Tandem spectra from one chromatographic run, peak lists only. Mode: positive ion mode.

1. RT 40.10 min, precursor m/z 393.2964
112.0893 9
257.1249 9
281.1724 5
282.0323 3
307.1784 2
315.1466 6
391.2912 15
393.2942 100

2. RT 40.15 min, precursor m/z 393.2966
96.0453 8
110.0595 14
149.0228 11
187.7781 8
278.2327 3
281.1757 10
287.1531 11
289.0389 5
301.1507 5
309.9650 8
310.9383 8
338.2954 12
344.2318 6
359.1718 10
372.3741 7
377.3134 8
391.3019 13
393.2983 100

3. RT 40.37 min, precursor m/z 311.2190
121.4359 33
254.3520 19
295.2529 100
309.5902 37

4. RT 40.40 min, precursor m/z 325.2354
95.1005 30
98.9781 46
101.0114 6
107.0469 31
114.0770 5
116.0911 29
126.9058 20
130.0432 25
265.9456 36
286.1938 5
307.1327 18
323.2378 36
325.2339 100

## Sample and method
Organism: Bacteria (unidentified marine isolate)
Mass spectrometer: micrOTOF-Q II
Preparation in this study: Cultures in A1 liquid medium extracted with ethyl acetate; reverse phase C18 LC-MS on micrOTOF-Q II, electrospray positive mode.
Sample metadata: method: C18 reverse phase, ESI positive, micrOTOF-Q II; insecticidal activity class: C; medium: A1 liquid medium; extract: ethyl acetate; material: bacterial culture extract
Data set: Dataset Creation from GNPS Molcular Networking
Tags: Marine, Bacteria
Repository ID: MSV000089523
